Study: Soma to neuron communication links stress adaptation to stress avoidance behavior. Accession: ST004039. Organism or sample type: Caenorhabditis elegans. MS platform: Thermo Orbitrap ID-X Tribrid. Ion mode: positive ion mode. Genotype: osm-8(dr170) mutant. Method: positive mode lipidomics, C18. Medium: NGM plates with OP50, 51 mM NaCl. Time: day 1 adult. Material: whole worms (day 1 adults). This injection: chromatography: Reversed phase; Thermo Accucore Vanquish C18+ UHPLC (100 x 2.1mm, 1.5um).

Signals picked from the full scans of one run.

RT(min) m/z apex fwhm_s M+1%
13.75 538.3223 1.1e5 53 -
13.75 409.2632 9.9e4 53 -
13.78 941.6802 3.8e5 9 51
13.78 882.6691 2.7e5 11 64
13.78 692.5225 2.5e5 9 39
13.78 446.2748 2.4e5 135 -
13.78 778.5356 1.3e5 23 39
13.78 433.2991 9.4e4 50 -
13.78 564.3743 9.3e4 55 -
13.80 770.6053 2.3e5 11 45
13.80 1468.0744 1.7e5 6 74
13.80 865.6508 1.6e5 6 -
13.80 502.3009 9.7e4 134 -
13.85 740.5201 3.2e5 15 44
13.85 449.3377 9.5e4 53 -
13.88 780.5537 7.0e5 8 50
13.88 1436.0692 1.7e5 8 85
13.88 1484.0667 1.3e5 12 99
13.88 770.5671 1.1e5 8 -
13.91 766.5356 5.9e5 12 48
13.91 1462.0846 5.7e5 9 98
13.91 1488.1006 5.1e5 8 108
13.91 763.5954 1.3e5 9 -
13.91 831.6586 9.4e4 12 -
13.91 552.3379 9.3e4 103 -
13.93 832.6538 3.8e5 12 46
13.93 1492.1318 1.9e5 9 80
13.96 796.5824 5.5e5 11 43
13.96 702.5427 1.9e5 11 50
13.96 584.4733 1.1e5 125 -
13.98 745.6216 5.2e5 11 44
13.98 394.2435 1.6e5 56 -
13.98 419.2388 1.0e5 52 -
14.01 729.4248 4.2e5 14 61
14.01 774.4830 1.4e5 12 76
14.01 751.4067 1.1e5 8 -
14.06 483.4771 1.7e5 8 -
14.08 798.0933 2.0e5 6 -
14.08 873.7061 1.8e5 9 -
14.08 824.5569 1.2e5 6 -
14.08 890.5848 1.1e5 6 -
14.08 778.6514 1.0e5 8 -
14.11 658.5098 1.3e5 30 -
14.18 723.5307 7.6e5 11 37
14.18 758.5695 6.6e5 8 -
14.18 706.5367 4.3e5 8 -
14.21 758.6098 4.9e5 12 -
14.21 508.3030 4.4e5 6 -
14.21 339.2892 3.9e5 12 -
14.24 551.3267 6.6e5 8 -
14.24 1463.0628 6.3e5 8 87
14.24 778.5905 5.5e5 9 -
14.24 750.6022 4.6e5 11 -
14.24 1430.9987 4.5e5 6 -
14.24 694.4945 3.4e5 9 -
14.26 1439.0831 6.2e5 6 -
14.26 793.5642 4.6e5 12 -
14.29 802.5955 8.2e5 8 -
14.29 748.5849 4.4e5 8 -
14.29 797.6135 4.2e5 11 64
14.29 819.6217 3.5e5 12 -
14.29 822.5984 3.3e5 17 -
14.31 770.5662 8.6e5 14 -
14.34 1350.0792 1.5e5 6 -
14.34 847.6532 1.4e5 6 -
14.36 769.6079 4.8e5 9 59
14.36 776.6074 4.0e5 17 -
14.36 776.5791 3.7e5 11 -
14.36 469.4979 3.5e5 8 38
14.36 684.6135 3.2e5 8 43
14.36 374.2173 2.2e5 276 -
14.36 823.6020 1.7e5 11 -
14.36 466.2646 1.4e5 23 -
14.36 743.6950 1.1e5 6 -
14.39 728.6761 6.2e5 8 48
14.39 836.6161 4.5e5 9 56
14.39 632.5248 2.8e5 8 -
14.39 341.1958 1.4e5 266 -
14.39 620.5246 1.1e5 11 -
14.39 804.5510 1.1e5 6 -
14.39 311.2944 9.6e4 221 -
14.39 313.2373 9.4e4 208 -
14.41 838.6318 4.3e5 9 69
14.41 379.2158 1.3e5 216 -
14.41 301.1646 1.3e5 218 -
14.41 297.1698 1.1e5 152 -
14.41 327.1414 1.0e5 20 -
14.41 260.1492 9.7e4 189 -
14.44 686.5717 5.0e5 11 53
14.44 478.3890 3.9e5 23 -
14.44 380.2278 3.5e5 26 -
14.44 664.4987 3.0e5 8 -
14.44 348.2380 2.7e5 23 -
14.44 690.5432 2.4e5 8 44
14.44 796.6207 2.0e5 9 -
14.44 385.1833 1.4e5 23 -
14.44 518.3321 1.4e5 23 -
14.44 253.1798 1.2e5 212 -
14.44 297.2424 1.2e5 209 -
14.46 726.5431 9.1e5 8 51
